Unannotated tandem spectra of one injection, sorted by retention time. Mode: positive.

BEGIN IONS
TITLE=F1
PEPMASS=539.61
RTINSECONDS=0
223.222 41
224.164 27
256.207 19
293.096 48
314.007 31
315.094 29
317.269 35
319.678 56
321.276 64
329.872 19
426.134 31
434.111 40
434.878 100
521.292 75
END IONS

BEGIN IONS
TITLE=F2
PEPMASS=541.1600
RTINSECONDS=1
293.032 15
293.907 21
302.175 100
304.015 22
316.121 52
322.171 22
372.173 14
409.108 20
435.955 76
437.128 35
512.485 14
517.673 18
522.103 86
522.986 55
END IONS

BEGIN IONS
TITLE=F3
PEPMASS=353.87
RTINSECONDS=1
103.113 100
150.011 7
157.134 8
163.146 13
222.765 11
224.063 12
292.962 12
307.194 10
310.184 10
318.106 7
322.104 8
325.903 8
335.242 59
341.876 7
END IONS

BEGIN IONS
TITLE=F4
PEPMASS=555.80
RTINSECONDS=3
316.043 27
317.118 32
336.858 4
450.133 2
450.901 3
537.167 100
538.266 9
END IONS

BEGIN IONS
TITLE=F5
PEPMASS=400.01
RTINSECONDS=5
154.108 22
181.803 100
295.754 91
299.018 3
316.185 53
367.130 6
367.963 6
END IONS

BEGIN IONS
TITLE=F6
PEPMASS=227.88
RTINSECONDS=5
114.109 73
116.078 24
135.041 35
158.066 44
171.130 27
172.083 27
175.151 39
182.200 81
185.056 17
191.217 23
200.141 17
210.178 100
211.236 20
215.036 64
END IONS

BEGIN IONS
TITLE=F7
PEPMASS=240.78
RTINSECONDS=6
86.111 7
130.091 21
130.990 3
139.024 3
147.195 6
169.181 8
180.186 100
184.198 3
185.188 3
189.804 2
213.079 7
222.111 18
222.835 7
229.090 8
END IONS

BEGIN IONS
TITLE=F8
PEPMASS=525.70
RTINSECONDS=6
262.145 52
276.343 85
277.023 60
277.856 59
290.911 21
306.016 47
306.700 32
316.276 23
430.158 21
450.692 27
452.025 100
478.729 66
480.318 27
507.934 55
END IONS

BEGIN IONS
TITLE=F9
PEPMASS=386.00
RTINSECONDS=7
140.012 13
166.152 4
167.931 100
181.962 17
281.027 29
298.879 3
302.220 3
329.853 4
332.745 6
340.930 5
353.071 76
353.989 25
367.853 9
372.334 3
END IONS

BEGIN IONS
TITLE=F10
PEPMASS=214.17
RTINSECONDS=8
130.010 47
153.847 10
157.872 100
181.829 69
196.107 3
END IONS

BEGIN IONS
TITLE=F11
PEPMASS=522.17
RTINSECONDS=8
207.039 4
276.212 100
303.337 3
304.076 21
314.010 10
316.118 41
322.256 2
418.151 8
END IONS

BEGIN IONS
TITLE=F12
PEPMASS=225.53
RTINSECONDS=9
105.128 7
109.040 9
125.096 11
137.152 9
147.030 21
155.038 9
179.209 19
197.184 15
201.072 28
201.844 100
202.844 8
207.103 38
208.000 9
213.256 8
END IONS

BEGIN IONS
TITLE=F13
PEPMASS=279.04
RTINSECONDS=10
112.923 8
149.137 91
159.139 5
181.091 6
191.175 3
201.077 58
206.848 9
208.214 2
209.041 5
219.156 100
221.054 4
236.207 3
247.253 9
261.018 10
END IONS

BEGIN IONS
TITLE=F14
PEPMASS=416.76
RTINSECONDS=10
142.869 11
170.079 66
179.827 9
197.902 79
216.094 12
270.332 8
281.989 9
312.197 31
314.301 11
384.177 10
387.258 17
388.054 13
397.706 100
400.300 13
END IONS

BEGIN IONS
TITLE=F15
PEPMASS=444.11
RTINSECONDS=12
197.206 2
198.072 5
223.866 2
225.182 4
225.995 16
316.117 100
338.759 4
339.845 12
399.876 3
412.299 2
425.841 5
426.463 9
END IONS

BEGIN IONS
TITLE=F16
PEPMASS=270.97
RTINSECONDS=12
120.986 25
139.119 12
181.202 17
182.904 14
203.003 40
211.039 25
212.811 15
225.177 25
228.007 21
229.200 62
247.219 19
247.842 43
253.133 100
253.830 53
END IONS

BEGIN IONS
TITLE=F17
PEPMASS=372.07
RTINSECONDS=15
125.977 21
154.109 91
240.257 2
258.933 9
268.036 100
274.836 4
327.844 2
339.658 13
353.949 2
END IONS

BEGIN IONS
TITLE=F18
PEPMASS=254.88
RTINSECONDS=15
95.124 16
121.120 7
130.112 17
135.148 11
141.057 4
170.933 4
199.063 4
203.226 4
205.107 100
211.036 5
213.195 4
227.190 4
236.224 8
237.127 24
END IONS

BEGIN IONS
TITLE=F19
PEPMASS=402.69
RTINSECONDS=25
154.152 25
154.884 22
182.124 62
182.992 26
183.914 100
282.939 26
297.847 89
316.218 34
318.377 45
371.069 22
378.104 18
378.830 21
383.915 88
395.727 13
END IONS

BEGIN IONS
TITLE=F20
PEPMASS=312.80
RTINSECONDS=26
149.103 30
200.187 15
225.207 22
228.168 14
229.282 26
234.088 13
266.867 100
270.313 13
280.108 37
283.741 19
288.915 14
293.235 44
295.038 34
306.343 22
END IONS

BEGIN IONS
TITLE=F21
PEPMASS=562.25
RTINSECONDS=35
176.104 11
241.157 49
338.153 100
339.027 3
393.370 5
394.165 5
END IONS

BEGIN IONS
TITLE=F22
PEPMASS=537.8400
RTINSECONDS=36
223.168 19
274.095 13
289.937 29
291.005 41
292.024 100
314.181 29
316.306 31
318.117 26
319.186 49
320.095 76
433.057 38
434.114 68
519.361 18
520.153 59
END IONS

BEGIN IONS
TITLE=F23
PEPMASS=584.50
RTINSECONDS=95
328.287 36
390.141 36
412.403 63
434.030 36
512.041 33
523.053 38
527.344 36
538.029 69
538.944 100
553.680 69
561.510 41
566.064 67
567.516 95
576.102 83
END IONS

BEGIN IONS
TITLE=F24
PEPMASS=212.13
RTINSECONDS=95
84.073 12
95.037 13
122.154 13
124.131 10
150.103 15
166.183 36
170.066 35
179.878 16
184.101 58
185.017 14
188.773 12
194.058 100
194.893 40
197.228 16
END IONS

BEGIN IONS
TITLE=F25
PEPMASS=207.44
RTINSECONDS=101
121.160 11
132.970 14
137.124 22
147.116 13
151.063 36
162.978 11
165.111 16
171.154 11
178.844 24
180.016 43
184.007 16
184.894 32
186.028 15
189.111 100
END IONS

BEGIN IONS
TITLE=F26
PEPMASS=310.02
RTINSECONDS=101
148.151 28
173.884 50
180.175 22
230.973 17
231.882 18
252.136 38
264.158 53
265.284 15
266.317 20
279.763 18
281.708 100
285.982 39
288.075 31
296.117 37
END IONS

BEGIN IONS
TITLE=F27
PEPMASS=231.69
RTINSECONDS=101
101.035 100
137.012 21
171.150 16
175.214 22
187.174 13
198.986 13
202.054 15
203.023 33
203.996 17
213.074 40
215.951 11
221.047 10
224.852 12
225.784 10
END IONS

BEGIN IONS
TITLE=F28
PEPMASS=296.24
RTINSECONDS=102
154.040 84
183.056 34
221.282 28
223.863 22
235.803 20
240.255 30
241.288 34
242.286 21
260.124 40
278.186 100
281.165 69
281.913 41
287.865 45
288.885 19
END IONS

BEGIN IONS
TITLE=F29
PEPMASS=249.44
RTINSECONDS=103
107.011 16
180.988 20
189.023 53
191.227 43
193.049 41
205.910 22
207.175 20
221.131 100
222.033 39
225.287 18
226.950 27
233.740 18
236.867 31
242.986 63
END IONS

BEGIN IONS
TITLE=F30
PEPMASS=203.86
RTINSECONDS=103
86.073 12
103.049 5
123.119 7
140.872 6
157.152 100
160.058 9
161.043 14
171.979 18
175.016 19
175.961 23
180.128 23
180.862 25
191.906 14
197.070 7
END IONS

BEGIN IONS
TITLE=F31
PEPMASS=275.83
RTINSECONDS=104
95.018 22
146.995 20
192.005 26
206.260 19
215.105 34
216.983 46
232.815 25
235.049 26
243.133 27
246.973 43
248.155 85
257.163 36
258.183 100
265.041 20
END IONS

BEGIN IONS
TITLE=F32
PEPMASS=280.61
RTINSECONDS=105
152.112 70
190.114 5
205.223 6
205.877 6
208.001 100
209.085 10
220.082 6
241.785 6
253.129 7
262.277 10
266.082 6
274.083 11
274.804 5
275.907 15
END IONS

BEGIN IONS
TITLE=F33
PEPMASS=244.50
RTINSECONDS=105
130.980 27
150.994 100
168.197 14
168.862 17
187.027 54
200.823 23
216.959 30
218.849 27
220.800 64
232.136 15
235.823 29
236.825 20
237.747 16
239.949 50
END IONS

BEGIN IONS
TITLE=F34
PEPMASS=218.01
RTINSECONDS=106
69.935 4
122.933 5
130.071 18
154.815 7
174.040 5
190.091 30
190.939 9
194.900 100
196.078 6
201.032 4
203.066 11
205.165 6
208.137 8
208.865 18
END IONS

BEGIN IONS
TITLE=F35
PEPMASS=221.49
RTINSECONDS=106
91.022 57
147.091 27
151.108 13
159.963 8
161.118 19
162.083 8
177.201 18
180.230 18
190.932 17
192.861 65
198.932 10
203.178 100
204.167 7
207.013 13
END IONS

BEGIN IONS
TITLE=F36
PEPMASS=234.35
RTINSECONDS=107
95.128 11
104.123 10
105.122 100
115.962 10
127.942 22
166.970 26
175.181 20
178.045 31
180.159 12
189.790 22
206.121 26
210.186 27
210.810 66
222.210 14
END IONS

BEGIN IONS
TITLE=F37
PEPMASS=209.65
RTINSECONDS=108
124.148 11
136.991 15
139.131 77
146.844 14
150.187 10
153.044 10
163.093 26
164.061 38
165.991 16
166.989 100
168.148 10
186.899 15
191.093 20
192.144 19
END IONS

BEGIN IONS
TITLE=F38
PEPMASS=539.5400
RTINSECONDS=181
223.224 31
292.043 17
292.980 43
299.053 15
314.094 39
316.201 17
317.116 14
319.879 91
320.903 100
383.057 20
433.995 18
435.016 98
521.103 62
521.870 16
END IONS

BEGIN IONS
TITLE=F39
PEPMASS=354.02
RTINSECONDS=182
103.090 57
127.946 8
129.131 6
163.141 3
174.081 34
174.807 100
292.892 5
293.751 4
297.867 8
301.698 3
310.275 3
321.119 6
335.172 9
335.986 25
END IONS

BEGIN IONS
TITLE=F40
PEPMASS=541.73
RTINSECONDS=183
292.124 11
292.901 17
302.364 14
303.696 13
314.164 11
315.859 10
322.851 16
402.746 15
403.828 9
437.352 14
462.326 9
480.789 37
509.956 16
523.216 100
END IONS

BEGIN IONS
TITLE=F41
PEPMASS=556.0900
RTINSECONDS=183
316.111 28
317.131 36
318.708 2
335.868 4
336.977 4
426.990 2
450.774 5
536.504 9
537.169 100
538.291 16
END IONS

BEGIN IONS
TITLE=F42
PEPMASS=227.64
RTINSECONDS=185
109.063 6
113.153 4
116.135 6
149.191 4
159.135 8
165.120 6
171.079 5
181.216 7
185.129 8
191.030 29
199.132 30
209.090 100
210.240 15
212.213 4
END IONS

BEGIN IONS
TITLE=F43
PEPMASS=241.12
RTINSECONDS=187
75.029 36
109.016 72
126.995 33
155.002 37
162.213 33
185.168 35
194.888 62
198.162 71
199.109 51
201.142 76
204.789 25
209.219 52
223.179 100
224.145 35
END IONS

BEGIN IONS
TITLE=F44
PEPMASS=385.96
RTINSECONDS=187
140.149 12
153.947 3
168.060 43
272.922 4
280.779 12
281.793 100
329.887 3
335.264 4
344.292 3
353.329 6
353.949 18
357.435 5
362.861 6
367.984 3
END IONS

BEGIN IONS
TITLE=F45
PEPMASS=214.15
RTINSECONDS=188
130.162 42
140.968 6
153.916 8
158.046 100
181.949 51
END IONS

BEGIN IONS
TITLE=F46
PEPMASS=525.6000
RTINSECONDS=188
276.749 100
307.017 39
307.989 17
313.836 48
317.158 76
318.255 87
319.153 20
320.923 24
434.003 16
448.949 22
452.022 97
452.677 34
478.038 15
497.427 23
END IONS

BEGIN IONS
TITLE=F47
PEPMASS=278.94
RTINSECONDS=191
149.124 16
164.062 4
190.822 8
201.067 13
204.097 20
204.821 100
206.878 4
219.103 39
234.257 4
237.031 7
250.757 10
255.315 5
260.239 10
261.240 14
END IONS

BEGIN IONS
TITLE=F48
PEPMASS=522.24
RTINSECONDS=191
207.114 3
276.288 100
304.042 18
314.070 6
316.166 38
322.293 3
418.208 9
466.397 2
END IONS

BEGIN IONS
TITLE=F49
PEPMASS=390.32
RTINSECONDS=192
152.139 14
169.905 19
183.985 46
208.116 90
241.172 6
251.770 29
271.284 15
279.833 19
302.921 12
316.793 19
330.099 56
344.062 62
344.945 100
361.765 13
END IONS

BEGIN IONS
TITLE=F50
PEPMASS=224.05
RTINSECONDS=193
97.066 32
128.139 27
150.164 9
151.893 3
154.184 6
164.010 25
166.112 3
179.169 5
180.101 5
182.918 13
188.210 6
196.241 10
200.951 100
206.139 16
END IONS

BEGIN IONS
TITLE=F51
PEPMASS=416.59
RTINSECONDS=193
170.072 26
196.974 13
197.908 70
311.136 15
312.073 31
314.042 11
315.391 10
370.957 11
374.018 13
383.691 21
392.434 10
397.408 27
398.098 100
410.098 11
END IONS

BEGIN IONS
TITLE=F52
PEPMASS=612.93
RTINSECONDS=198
297.151 6
300.010 26
356.000 36
357.160 100
358.060 13
371.214 7
466.068 21
498.158 10
500.438 16
537.643 19
577.127 13
584.781 15
594.802 11
595.622 9
END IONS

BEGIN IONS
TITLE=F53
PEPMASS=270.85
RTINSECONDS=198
200.143 17
201.161 18
203.080 55
209.914 19
211.126 18
225.100 18
228.007 34
234.198 23
237.926 22
247.284 27
252.076 49
253.014 100
253.966 80
264.938 20
END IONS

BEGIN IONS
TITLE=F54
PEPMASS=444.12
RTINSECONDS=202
198.120 4
224.793 3
226.060 13
316.110 100
339.881 12
399.868 2
426.164 10
END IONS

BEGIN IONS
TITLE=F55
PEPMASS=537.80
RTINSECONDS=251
223.224 19
290.131 26
291.202 48
292.157 78
298.370 16
314.239 55
316.078 33
317.377 25
318.778 35
320.026 100
433.133 68
434.057 81
519.634 57
520.588 50
END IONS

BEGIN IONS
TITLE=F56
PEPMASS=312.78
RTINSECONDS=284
149.075 50
167.171 21
185.101 55
204.255 27
205.024 49
226.060 31
228.133 33
234.894 25
239.117 25
241.088 40
256.073 45
256.930 40
266.708 33
294.020 100
END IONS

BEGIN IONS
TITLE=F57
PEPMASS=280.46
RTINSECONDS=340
149.058 5
150.049 4
152.114 52
190.220 2
207.960 100
209.080 9
238.129 5
262.262 9
263.860 3
265.219 3
266.841 2
END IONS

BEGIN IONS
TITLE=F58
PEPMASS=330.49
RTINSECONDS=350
130.153 100
224.908 58
233.934 31
239.751 46
253.791 49
257.274 88
267.133 34
274.128 31
284.351 34
294.063 71
306.756 37
311.966 89
313.325 83
320.327 32
END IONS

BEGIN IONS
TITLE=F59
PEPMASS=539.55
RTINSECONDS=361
179.928 7
292.008 53
292.942 79
301.107 7
316.246 32
317.343 22
319.780 28
320.898 100
398.131 12
426.152 13
433.920 20
434.924 37
520.875 17
521.518 61
END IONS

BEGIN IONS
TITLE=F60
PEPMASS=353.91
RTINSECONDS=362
103.117 51
130.148 5
173.147 5
173.960 21
174.840 100
228.266 5
265.777 6
271.291 4
293.222 13
317.090 6
335.192 14
335.912 27
336.679 27
344.283 8
END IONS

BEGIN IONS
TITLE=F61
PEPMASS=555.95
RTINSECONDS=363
308.833 2
316.134 25
317.121 30
318.252 3
336.658 7
450.924 3
481.263 3
537.141 100
538.282 15
END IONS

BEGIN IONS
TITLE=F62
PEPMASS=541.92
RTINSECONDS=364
277.206 9
300.036 11
301.354 14
315.883 9
322.156 36
414.331 21
418.342 13
427.704 11
435.494 10
436.408 10
447.934 11
479.305 11
523.205 100
524.322 25
END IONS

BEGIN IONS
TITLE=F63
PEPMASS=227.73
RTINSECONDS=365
109.142 6
114.086 22
115.990 9
121.038 6
171.160 30
180.852 11
190.988 13
196.006 23
199.128 23
203.758 27
209.177 100
210.245 50
212.093 8
225.945 13
END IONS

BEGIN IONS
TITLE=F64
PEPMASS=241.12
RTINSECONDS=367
97.021 10
98.893 6
130.115 13
134.918 11
151.011 13
153.055 8
156.184 6
163.160 16
194.968 17
205.182 8
220.808 10
223.119 100
224.065 24
238.049 32
END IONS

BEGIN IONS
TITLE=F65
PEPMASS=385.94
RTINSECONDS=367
130.121 21
140.033 39
167.998 100
181.806 29
227.226 7
257.230 6
302.157 6
329.967 6
353.068 96
354.085 44
367.423 18
368.130 14
371.060 6
381.466 6
END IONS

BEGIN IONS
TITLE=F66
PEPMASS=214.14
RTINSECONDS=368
130.094 36
140.988 8
153.919 8
157.838 100
181.869 52
196.018 4
END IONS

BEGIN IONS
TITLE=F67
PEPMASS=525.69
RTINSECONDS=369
210.258 63
277.302 27
278.347 100
292.133 16
305.048 16
308.057 29
313.878 18
318.383 33
319.001 22
452.109 53
461.981 28
497.777 18
500.387 28
507.301 40
END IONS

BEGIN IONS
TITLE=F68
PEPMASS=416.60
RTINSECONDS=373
170.046 18
197.976 88
278.177 7
283.965 15
288.158 7
311.791 92
314.195 7
316.365 13
344.297 15
370.731 16
387.814 9
397.381 35
398.021 100
399.408 7
END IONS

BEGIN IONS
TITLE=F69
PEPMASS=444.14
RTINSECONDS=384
197.919 3
225.936 17
316.125 100
339.302 4
340.055 13
400.150 5
426.189 13
END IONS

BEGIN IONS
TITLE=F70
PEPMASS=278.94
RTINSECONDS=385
93.988 3
149.000 15
152.063 3
163.212 3
166.178 3
201.141 11
203.083 8
203.943 13
204.833 100
207.245 3
217.046 2
219.248 40
222.969 3
261.058 5
END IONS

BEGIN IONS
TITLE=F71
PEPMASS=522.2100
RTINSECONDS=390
207.197 4
276.224 100
304.003 25
314.160 8
316.191 45
417.994 11
END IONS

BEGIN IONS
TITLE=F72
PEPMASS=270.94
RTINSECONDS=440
145.186 5
147.180 26
185.028 5
201.232 40
203.111 56
211.178 37
217.108 6
221.218 9
227.806 20
234.257 6
238.060 7
243.139 5
253.196 79
254.012 100
END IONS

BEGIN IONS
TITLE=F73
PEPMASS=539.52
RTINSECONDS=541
291.828 66
293.266 43
302.073 15
314.335 27
315.228 32
317.136 16
320.131 71
320.976 100
359.043 21
416.273 14
435.230 25
448.718 14
520.850 27
521.472 65
END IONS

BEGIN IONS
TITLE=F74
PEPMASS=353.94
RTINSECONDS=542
103.144 100
224.212 15
227.749 6
241.088 11
257.146 11
271.215 7
272.910 9
282.998 13
293.198 26
293.979 7
307.129 12
309.871 31
335.824 81
347.688 11
END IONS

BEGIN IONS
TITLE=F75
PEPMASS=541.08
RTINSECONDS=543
275.052 7
292.136 19
294.163 15
300.730 7
301.937 12
315.166 19
320.675 29
322.366 10
335.311 7
405.039 13
436.086 29
436.941 14
522.131 100
523.192 15
END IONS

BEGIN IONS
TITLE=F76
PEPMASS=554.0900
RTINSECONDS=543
314.039 4
316.250 56
336.056 6
450.192 4
535.618 11
536.273 100
END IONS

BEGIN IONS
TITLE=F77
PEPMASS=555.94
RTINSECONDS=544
308.830 3
316.182 33
317.195 32
318.117 3
335.751 3
336.948 5
451.070 6
536.271 5
537.175 100
538.363 13
END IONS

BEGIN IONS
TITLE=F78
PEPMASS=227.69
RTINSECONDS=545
84.120 10
116.060 14
128.052 8
135.172 17
141.056 24
157.122 8
159.022 12
167.135 9
168.181 22
187.169 18
195.993 50
209.133 100
210.171 23
210.970 29
END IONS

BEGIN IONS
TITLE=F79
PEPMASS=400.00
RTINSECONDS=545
154.036 28
181.821 100
295.215 17
295.826 63
316.162 44
367.669 10
END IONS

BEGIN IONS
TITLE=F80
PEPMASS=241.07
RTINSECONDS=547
107.062 14
148.088 17
149.168 34
166.870 12
169.053 6
184.217 13
184.939 12
195.004 25
197.044 4
199.182 4
204.890 13
223.132 100
END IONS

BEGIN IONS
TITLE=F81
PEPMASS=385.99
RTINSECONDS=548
140.032 23
153.920 10
167.968 57
182.125 6
198.027 3
273.280 3
280.056 3
280.985 19
281.743 100
301.043 6
343.269 3
353.075 17
353.862 15
367.206 3
END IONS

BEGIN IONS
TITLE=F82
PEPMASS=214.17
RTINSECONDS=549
130.139 33
141.066 7
154.118 7
157.849 100
182.063 41
END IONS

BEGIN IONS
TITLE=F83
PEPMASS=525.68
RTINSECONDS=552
277.254 86
279.325 60
304.217 26
316.233 26
317.108 78
319.287 21
402.707 37
413.466 32
420.210 20
421.092 32
452.245 100
480.108 49
498.061 20
507.922 83
END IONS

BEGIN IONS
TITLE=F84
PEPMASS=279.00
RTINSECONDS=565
135.074 4
149.049 22
187.227 5
193.038 3
201.127 7
204.953 100
209.166 3
219.139 25
222.869 4
235.118 2
236.877 2
260.777 9
266.163 4
END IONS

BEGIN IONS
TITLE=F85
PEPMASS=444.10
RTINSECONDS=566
198.191 4
224.243 2
225.851 18
316.130 100
339.920 15
400.170 4
412.105 2
426.255 14
END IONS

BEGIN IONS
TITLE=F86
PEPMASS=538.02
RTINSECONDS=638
274.263 10
290.080 20
291.158 29
292.177 60
314.215 44
316.070 18
317.032 9
318.941 25
319.903 100
432.961 23
434.058 57
504.401 12
519.557 23
520.281 39
END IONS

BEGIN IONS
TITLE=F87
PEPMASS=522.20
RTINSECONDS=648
189.160 2
207.010 6
276.203 100
303.872 22
314.041 8
316.164 47
322.362 3
417.946 11
466.226 2
END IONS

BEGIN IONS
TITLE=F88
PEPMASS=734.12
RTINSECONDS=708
291.265 2
425.943 3
427.214 3
444.133 2
587.518 18
588.315 100
605.185 10
716.224 5
END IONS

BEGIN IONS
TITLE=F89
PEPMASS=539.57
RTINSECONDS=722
292.192 39
293.150 73
314.210 28
315.192 49
316.333 12
317.274 22
320.174 39
320.852 88
371.043 9
373.134 7
399.401 10
434.083 11
435.130 55
521.137 100
END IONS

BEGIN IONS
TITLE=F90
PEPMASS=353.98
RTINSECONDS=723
103.114 52
119.087 6
162.963 8
174.208 48
174.850 97
241.042 3
271.235 4
291.007 4
293.234 7
310.072 6
320.801 21
328.723 5
335.258 30
336.256 100
END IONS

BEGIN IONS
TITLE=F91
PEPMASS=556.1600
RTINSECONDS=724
316.209 35
317.169 30
318.152 5
319.029 2
335.905 5
337.063 8
450.974 5
537.137 100
538.205 18
END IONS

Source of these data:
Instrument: LTQ Advantage Max spectrometer
Method: LTQ Advantage Max
Run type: standard
Project: Cyanobacteria, secondary metabolites
